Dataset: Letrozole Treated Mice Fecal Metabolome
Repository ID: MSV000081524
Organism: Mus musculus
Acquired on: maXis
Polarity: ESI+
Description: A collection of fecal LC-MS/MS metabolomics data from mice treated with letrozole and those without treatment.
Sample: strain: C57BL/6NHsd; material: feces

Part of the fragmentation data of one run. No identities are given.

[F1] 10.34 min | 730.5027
175.129 999
117.087 709
233.170 666
157.119 603
115.072 532
291.211 342
133.081 335
337.104 330
159.137 264
87.040 249
89.055 233
417.269 203
197.112 199
226.949 188
253.162 188
468.294 185
695.448 178
679.447 178
311.211 168
237.170 167
391.228 166
593.399 160

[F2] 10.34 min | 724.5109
117.087 999
233.173 928
157.119 769
447.287 629
175.128 533
291.215 478
133.080 348
115.071 320
186.120 316
621.413 311
99.076 283
389.247 250
215.163 248
327.198 220
226.948 214
679.457 214
467.309 208
349.253 203
244.163 202
486.335 197
560.384 192
239.148 185

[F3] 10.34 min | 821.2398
175.129 999
157.120 874
117.086 820
115.072 446
233.174 399
215.163 266
133.081 235
177.109 202
349.262 201
99.075 194
365.129 175
424.268 172
720.485 160
656.616 159
239.146 158
737.519 158
821.237 158
818.221 156
186.118 150
664.448 144
234.173 142
116.075 142

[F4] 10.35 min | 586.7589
389.250 999
563.376 808
505.332 796
117.086 765
157.118 753
447.293 717
175.127 715
186.119 705
233.174 628
291.217 432
467.313 354
503.310 328
506.337 324
351.222 305
564.387 272
331.206 242
273.187 230
87.038 226
448.292 222
387.220 208
561.350 200
244.165 199

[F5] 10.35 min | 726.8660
175.128 999
117.087 862
115.071 759
233.172 722
157.119 527
291.216 520
99.077 376
108.082 327
505.333 324
447.292 323
679.458 295
87.039 283
186.123 265
215.162 228
419.259 222
390.248 206
176.132 187
173.112 184
281.193 181
349.253 180
239.144 177
311.209 176

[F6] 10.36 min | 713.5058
233.172 999
117.088 934
175.130 715
157.119 685
115.072 454
291.213 410
651.433 300
221.134 298
99.074 270
389.250 255
391.227 243
186.128 225
197.114 207
159.131 198
367.270 195
487.322 183
135.097 175
711.449 173
264.172 170
519.318 170
621.412 169
177.109 168

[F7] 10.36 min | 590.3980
590.397 999
563.374 313
389.253 300
587.546 282
447.294 229
409.265 223
505.335 202
233.171 188
564.384 174
117.086 171
588.554 147
331.205 144
186.122 135
467.301 129
175.131 116
496.321 100
215.141 98
467.813 96
313.194 94
371.236 92
380.247 89
466.300 86

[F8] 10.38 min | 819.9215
175.128 999
117.087 810
157.119 517
233.172 488
291.210 454
176.133 313
159.132 267
133.079 264
99.075 237
115.073 216
293.207 178
317.220 170
349.253 155
510.868 150
371.221 149
709.465 140
423.287 139
166.122 135
215.157 133
430.295 131
463.282 130
101.092 128

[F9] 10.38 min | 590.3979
590.397 999
447.292 530
389.247 439
175.129 413
587.550 379
505.338 269
588.559 239
117.089 227
337.102 218
233.171 190
331.211 175
506.344 171
563.380 168
291.219 162
313.196 159
564.381 149
409.268 147
448.294 117
244.164 116
371.236 111
545.365 109
409.768 105

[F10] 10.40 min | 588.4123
505.337 999
447.292 874
117.088 839
563.378 778
389.251 767
233.174 515
175.129 423
331.209 360
448.298 335
313.199 319
438.286 292
291.215 290
186.123 289
390.250 255
255.151 236
371.235 235
215.142 219
337.107 216
409.777 202
506.337 189
561.365 179
234.176 171

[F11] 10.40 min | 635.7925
175.131 999
233.171 583
477.302 455
291.213 410
621.413 388
117.087 326
447.293 325
226.953 294
419.259 294
337.105 242
186.123 222
389.243 214
593.391 195
115.071 192
361.220 185
535.339 177
409.264 171
215.138 166
365.133 164
505.335 156
331.204 154
137.102 148

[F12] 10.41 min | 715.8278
175.129 999
233.171 649
117.087 607
291.215 329
667.427 262
337.104 257
447.296 247
565.354 240
115.073 238
405.241 217
87.039 208
186.117 208
419.259 208
505.331 208
477.304 207
157.121 199
234.175 193
389.254 179
695.458 171
191.124 167
713.508 165
208.136 164

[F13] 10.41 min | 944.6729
944.667 999
175.130 900
942.196 703
117.089 586
941.689 573
233.173 550
226.956 315
244.163 290
158.123 277
942.702 274
115.070 259
302.210 230
340.232 219
607.405 188
291.228 186
563.389 186
349.246 182
679.424 179
101.089 176
329.243 166
426.333 166
379.274 164

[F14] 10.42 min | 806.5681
175.129 999
157.117 825
233.173 535
117.086 528
803.554 280
101.090 278
115.073 227
99.076 216
226.951 195
283.169 182
341.216 177
291.212 172
465.341 172
738.542 169
403.242 165
277.165 164
764.530 160
507.320 158
611.366 154
255.153 147
371.234 147
695.450 136

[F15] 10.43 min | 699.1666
175.129 999
157.119 895
117.087 765
233.173 706
133.083 404
337.102 325
226.946 323
158.126 274
191.129 268
99.079 264
463.300 260
115.070 241
215.161 226
291.216 226
87.041 224
419.255 204
159.143 182
623.431 181
234.180 180
622.420 169
205.141 167
232.121 164

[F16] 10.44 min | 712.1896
233.173 999
175.129 988
117.087 864
177.109 424
291.213 367
365.132 363
157.120 354
366.134 313
563.373 228
215.161 224
349.256 220
267.182 193
115.072 188
99.076 185
407.297 183
191.125 181
709.468 155
367.141 152
341.226 146
475.318 146
283.175 142
653.416 140

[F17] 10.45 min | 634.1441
117.087 999
175.128 797
233.174 619
505.336 491
291.214 490
115.072 458
157.120 442
361.217 433
419.263 374
621.412 348
535.342 339
99.075 294
477.309 293
389.247 277
563.374 269
564.376 246
186.122 233
483.348 225
447.294 221
159.134 218
491.318 217
244.164 214

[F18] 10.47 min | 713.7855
117.078 999
175.116 949
233.154 921
157.106 455
291.190 360
115.062 307
133.071 286
99.068 263
159.122 161
679.405 159
349.228 154
177.097 147
381.215 141
101.083 138
186.104 137
137.092 135
255.135 135
447.255 130
239.127 124
407.259 124
518.454 123
519.283 117

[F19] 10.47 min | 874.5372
874.537 999
175.116 926
871.055 760
233.155 686
186.105 637
621.370 601
215.126 580
871.550 577
389.219 532
157.107 511
505.291 507
872.059 504
679.408 495
563.328 466
447.260 441
559.471 440
872.547 437
244.145 433
115.062 402
795.482 369
331.206 344
737.444 343

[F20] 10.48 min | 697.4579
175.117 999
117.077 659
233.155 500
157.107 442
115.062 299
291.189 271
389.217 221
679.417 186
133.070 178
695.418 174
477.264 158
379.201 142
463.257 142
166.112 127
667.380 122
435.222 121
447.263 121
226.935 117
177.095 116
191.115 115
419.231 112
293.172 112

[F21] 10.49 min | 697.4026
175.102 999
233.135 879
117.069 560
157.094 539
291.171 323
349.201 323
505.258 242
115.051 226
621.328 217
381.044 211
186.091 210
447.228 180
226.916 170
151.063 166
159.111 161
419.194 156
435.187 156
417.695 156
651.323 156
389.188 155
297.145 153
273.137 150

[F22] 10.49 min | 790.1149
233.135 999
175.102 803
157.094 690
117.071 494
445.162 229
177.082 210
133.060 203
115.054 193
291.169 193
349.207 188
648.333 186
737.394 170
337.054 167
173.083 160
465.269 158
215.128 154
447.222 142
175.065 141
308.198 141
725.352 138
407.223 134
720.394 124

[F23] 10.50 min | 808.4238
175.102 999
233.137 628
117.069 561
157.093 478
99.061 419
738.423 219
215.128 216
739.436 205
755.358 200
806.778 192
806.101 164
465.267 146
87.026 145
806.437 143
393.148 143
177.080 142
291.170 141
349.195 141
521.261 136
410.186 136
574.305 134
695.321 129

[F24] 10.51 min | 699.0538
117.069 999
233.133 787
175.102 784
115.055 367
157.093 329
291.167 254
447.225 254
389.187 176
197.083 174
349.198 160
505.260 155
621.302 151
244.128 149
424.200 139
133.061 136
137.083 136
226.915 130
191.092 128
235.127 128
377.155 125
215.108 124
637.306 123

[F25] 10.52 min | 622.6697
389.186 999
117.068 817
447.224 771
175.101 731
433.204 680
233.137 556
291.170 519
549.272 514
491.240 422
375.176 415
505.246 398
337.051 394
157.094 350
431.210 338
563.285 328
244.123 313
387.173 310
115.056 289
448.224 280
101.073 242
615.795 240
158.936 218

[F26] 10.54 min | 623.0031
447.219 999
117.068 964
433.204 951
233.136 906
175.103 900
389.181 677
291.169 575
621.323 573
549.276 551
505.257 523
491.240 522
607.309 500
563.276 416
467.232 407
371.171 394
448.229 389
273.142 385
564.275 377
226.910 338
409.200 317
197.078 300
503.245 298

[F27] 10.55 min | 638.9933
638.997 999
233.133 477
447.219 472
175.102 470
505.250 370
201.096 348
215.110 291
433.203 257
593.291 242
337.049 241
395.186 224
607.302 208
424.204 203
371.183 195
389.197 195
115.051 188
477.224 188
291.169 179
375.175 176
263.139 175
390.190 167
438.218 165

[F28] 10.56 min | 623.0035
175.102 999
389.185 656
447.216 654
233.133 646
117.066 551
433.206 532
291.166 490
563.282 486
491.238 478
505.259 404
186.088 371
549.276 369
375.171 337
337.052 332
607.310 332
157.094 318
161.090 313
409.197 310
380.180 275
215.104 249
489.244 243
277.158 232

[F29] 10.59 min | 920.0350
233.134 999
117.071 940
157.094 863
920.034 595
175.102 588
302.156 450
215.114 427
273.141 413
723.372 413
291.166 370
331.171 317
393.222 317
349.202 312
309.179 296
179.081 266
251.144 258
99.061 247
621.320 244
433.209 235
367.204 224
159.120 222
781.407 217

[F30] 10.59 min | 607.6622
175.102 999
117.069 947
337.049 869
233.134 839
447.225 777
563.281 663
389.190 546
331.152 486
505.258 447
448.231 371
291.164 350
561.269 320
215.106 306
438.224 286
467.227 269
409.695 253
495.240 241
545.272 232
425.239 203
255.109 188
133.061 186
234.139 183

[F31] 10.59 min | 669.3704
175.103 999
117.067 543
157.093 451
233.136 337
291.170 274
115.053 252
365.078 212
226.914 175
463.208 155
309.173 136
419.194 129
607.300 120
665.338 120
191.093 116
349.203 114
389.187 104
165.069 103
447.215 103
535.265 102
667.338 96
87.024 96
133.062 96

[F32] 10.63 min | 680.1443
365.076 999
337.048 457
366.080 262
338.053 94
367.085 36
117.069 30
175.101 23
157.093 20

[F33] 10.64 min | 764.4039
175.103 999
233.135 773
117.066 685
115.052 484
226.913 340
157.095 287
762.420 249
291.167 220
725.348 218
419.202 209
764.404 208
99.061 190
239.107 186
405.187 184
482.236 184
377.151 184
365.076 183
521.246 183
89.040 180
739.360 175
363.133 168
720.393 165

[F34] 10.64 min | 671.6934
175.101 999
233.135 790
117.067 499
447.223 450
115.052 395
234.140 387
389.188 362
157.094 352
186.093 343
505.249 326
621.317 312
607.304 285
291.163 284
521.244 258
405.182 233
665.339 233
535.251 222
417.695 210
651.318 203
463.206 201
433.206 198
347.146 189

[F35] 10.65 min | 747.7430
175.103 999
157.093 801
117.068 749
233.134 621
291.169 543
115.050 332
745.718 316
349.199 314
744.727 272
745.050 268
746.048 219
99.060 200
665.352 197
133.061 197
609.283 197
681.333 192
745.384 188
108.062 182
477.222 169
215.128 162
637.309 160
475.238 159

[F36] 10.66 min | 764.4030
175.102 999
117.068 787
233.137 642
157.093 595
291.169 432
115.051 343
99.060 313
226.911 234
711.336 225
234.138 210
197.079 185
133.059 182
389.183 181
176.103 178
607.305 170
177.081 165
147.077 162
235.117 161
505.259 155
173.064 154
337.047 153
737.377 153

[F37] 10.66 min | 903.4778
901.003 999
900.505 919
899.999 771
903.482 768
175.101 435
679.353 414
215.106 394
233.132 393
244.121 362
447.220 341
186.089 313
505.254 293
901.500 283
117.067 258
737.371 252
621.315 247
291.168 246
563.279 236
115.051 230
389.195 224
331.164 218
157.094 213

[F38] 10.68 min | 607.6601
447.214 999
505.255 868
563.280 865
117.068 586
389.186 575
233.133 563
175.100 542
186.091 321
108.065 287
371.174 249
115.052 245
467.234 234
337.049 232
157.095 207
564.284 199
506.259 198
331.157 180
545.279 175
445.194 173
429.215 173
448.214 161
273.122 160

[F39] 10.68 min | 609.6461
609.648 999
447.218 539
117.068 452
563.280 400
389.186 357
505.253 329
186.089 312
233.133 306
175.100 291
331.153 243
337.046 234
371.180 220
157.092 186
438.214 164
506.255 154
467.234 150
438.719 125
291.168 124
503.238 124
380.179 120
390.187 115
564.285 115

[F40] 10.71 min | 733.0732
117.070 999
175.101 813
233.135 660
157.094 559
226.912 272
115.055 265
281.136 195
621.305 178
465.267 169
292.165 158
291.167 154
405.188 154
349.212 153
733.062 144
186.093 140
302.159 137
447.221 136
477.233 135
325.172 127
446.257 125
497.744 121
389.185 119

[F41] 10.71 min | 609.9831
609.985 999
389.189 853
447.223 734
505.256 627
563.288 589
186.093 412
337.053 409
175.102 369
467.231 312
438.216 280
409.197 267
117.069 264
526.269 262
157.095 261
380.187 237
506.256 228
438.716 204
233.135 203
496.247 198
564.290 194
390.194 191
371.179 182

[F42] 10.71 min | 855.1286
175.101 999
157.093 442
117.070 433
291.166 243
233.136 225
349.209 181
87.025 155
505.250 150
695.345 150
766.389 140
133.058 136
403.680 124
563.277 123
244.125 121
184.041 118
543.795 116
692.352 110
216.114 110
852.444 110
195.111 107
101.075 104
340.676 104

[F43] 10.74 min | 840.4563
175.101 999
233.134 861
117.068 799
115.054 579
157.094 520
341.159 330
840.463 328
291.176 230
215.130 218
165.073 213
133.066 206
837.780 193
838.111 193
197.080 186
505.250 186
407.232 180
159.111 179
309.174 171
320.818 170
176.109 169
177.082 169
639.311 168

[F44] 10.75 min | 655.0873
337.075 999
338.079 937
339.083 193
117.077 125
233.154 113
175.116 88
157.107 80
651.378 69
447.256 59
505.297 52
291.189 50
361.190 50
115.061 49
477.268 48
389.221 47
419.229 47
563.332 46
535.302 45
186.107 40
593.349 33
99.067 30
621.371 28

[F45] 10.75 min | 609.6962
609.697 999
447.256 294
505.293 250
563.330 239
389.221 220
175.116 208
409.233 185
117.076 184
186.106 166
233.154 164
337.080 131
438.255 130
313.170 130
564.338 114
448.260 114
380.214 110
291.192 104
429.250 104
503.282 99
390.226 90
273.159 81
331.183 79

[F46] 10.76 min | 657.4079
117.077 999
233.154 939
175.116 520
447.255 518
389.220 508
535.301 478
651.373 465
593.344 461
157.107 454
621.370 424
477.258 359
186.105 314
505.291 300
216.902 296
419.225 290
313.172 282
338.082 277
206.122 237
291.195 231
453.249 231
244.141 228
655.886 228

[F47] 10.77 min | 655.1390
337.102 999
338.106 962
117.087 148
339.109 140
175.129 139
157.119 116
233.172 110
291.213 65
419.256 63
447.292 63
505.330 57
477.301 56
651.426 55
115.070 54
593.388 53
535.342 52
389.250 50
361.216 48
563.373 45
244.163 39
186.122 37
197.113 37

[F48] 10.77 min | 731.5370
175.130 999
117.085 990
233.172 929
157.119 513
349.258 295
177.109 258
99.076 235
215.162 223
291.219 223
209.135 216
115.072 207
653.408 204
235.151 183
621.420 174
176.136 174
563.380 174
337.105 164
191.126 162
118.089 158
491.319 152
651.445 151
226.950 150

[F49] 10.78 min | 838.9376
117.087 999
175.129 872
233.173 661
215.159 449
133.081 399
115.069 356
291.214 346
157.121 341
566.882 240
838.931 220
206.139 212
99.078 209
118.089 201
430.917 195
795.558 176
498.311 166
737.494 164
468.307 163
590.411 163
836.260 162
218.914 161
195.139 160

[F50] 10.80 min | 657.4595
233.172 999
117.087 564
621.420 559
563.374 529
419.262 528
389.251 519
477.304 511
505.336 465
157.118 460
291.220 432
175.131 422
186.119 401
593.384 400
447.289 390
482.311 334
535.340 328
651.429 327
448.296 261
337.099 253
424.775 246
361.218 232
215.141 230

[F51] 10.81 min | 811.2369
233.173 999
157.119 933
175.129 785
117.087 783
115.070 496
99.077 332
291.208 313
808.565 271
365.133 255
215.160 255
349.259 254
226.950 250
809.607 250
133.080 215
725.454 206
564.373 195
808.204 193
437.286 183
808.892 180
765.544 175
653.403 172
784.499 170

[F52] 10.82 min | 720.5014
233.172 999
175.129 728
117.087 688
157.121 631
291.214 398
206.139 339
115.070 322
215.156 275
447.294 240
197.111 233
563.380 228
679.456 219
389.253 216
695.460 200
433.277 195
118.089 181
176.134 180
607.399 179
133.083 172
337.101 168
349.261 168
505.339 168

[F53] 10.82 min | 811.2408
175.131 999
117.087 944
157.119 802
115.070 532
233.173 532
159.134 210
101.091 204
808.875 200
337.103 189
809.569 186
267.173 166
808.208 162
808.572 158
133.081 156
349.259 156
477.308 154
118.091 148
741.464 141
811.244 137
504.334 137
385.245 136
239.145 134

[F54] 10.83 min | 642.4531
233.171 999
175.128 561
491.319 420
117.087 381
621.418 356
447.291 336
389.250 332
505.333 289
157.119 281
337.102 280
433.277 266
607.414 240
467.307 227
176.134 195
549.358 188
563.379 183
267.173 181
302.208 176
273.203 171
331.211 165
448.309 165
99.074 161

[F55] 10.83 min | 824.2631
117.087 999
175.130 890
157.119 739
233.173 739
99.076 598
133.083 302
115.072 291
159.133 207
87.042 197
603.422 171
291.222 146
463.283 142
680.458 142
327.198 140
767.512 140
197.114 136
447.286 136
253.161 134
205.138 131
537.353 129
492.325 127
526.350 125

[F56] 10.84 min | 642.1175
117.087 999
115.072 746
505.337 664
233.172 636
447.292 553
175.130 534
157.118 408
491.319 364
563.377 342
433.276 296
547.353 261
186.122 253
607.402 248
137.104 239
389.251 234
273.187 232
291.215 228
337.104 205
489.321 197
431.273 182
549.359 177
375.234 176

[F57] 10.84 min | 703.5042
365.135 999
175.130 200
233.172 185
117.088 124
115.071 72
157.118 67
366.137 66
419.259 66
651.431 64
505.334 53
226.951 53
291.214 48
435.299 47
362.932 41
337.101 40
407.304 40
215.166 39
205.140 39
133.082 39
465.347 37
535.337 37
574.405 36

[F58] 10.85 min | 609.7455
609.747 999
175.131 658
337.102 523
117.086 353
447.290 324
389.252 281
226.947 276
563.377 255
331.202 224
409.268 220
233.169 212
505.329 200
158.962 194
438.288 194
186.123 190
157.123 157
291.216 152
371.247 149
429.282 145
365.139 140
197.109 133
467.816 123

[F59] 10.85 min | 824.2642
233.172 999
175.129 931
117.086 641
115.070 365
291.215 306
157.121 301
215.166 277
267.175 263
821.572 248
821.235 203
176.132 202
159.135 175
231.161 174
292.218 172
468.297 171
158.124 169
188.100 161
273.188 158
548.359 156
118.091 147
821.910 146
101.093 143

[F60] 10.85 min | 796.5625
233.172 999
175.130 979
157.120 572
365.134 492
117.088 480
115.071 374
291.218 350
176.136 236
217.176 189
307.211 186
679.464 174
166.129 165
794.557 165
118.089 160
496.330 149
751.507 140
767.520 140
297.194 138
87.039 136
465.332 131
226.951 126
783.512 126

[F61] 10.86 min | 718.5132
157.119 999
175.130 944
117.088 912
233.171 853
115.073 329
447.293 311
99.075 302
291.215 286
621.416 249
593.389 243
435.256 236
679.463 218
215.142 215
563.376 211
505.331 209
349.256 198
651.430 176
234.177 176
137.102 175
609.379 174
108.081 174
186.125 174

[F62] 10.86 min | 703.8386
365.134 999
117.088 210
175.130 166
233.173 156
157.117 128
226.953 92
366.140 86
115.070 85
133.082 51
137.105 49
447.291 49
159.135 48
291.215 45
419.255 44
563.368 43
424.272 43
453.297 42
679.455 42
637.410 39
593.392 38
302.202 37
449.270 37

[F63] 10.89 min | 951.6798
175.131 999
951.672 798
273.183 609
233.171 516
291.214 365
949.196 329
447.286 267
665.440 265
324.218 257
115.072 255
949.706 247
948.691 236
723.488 228
215.157 226
157.114 217
235.158 205
737.501 203
487.325 187
159.132 182
226.160 182
244.166 180
795.523 180
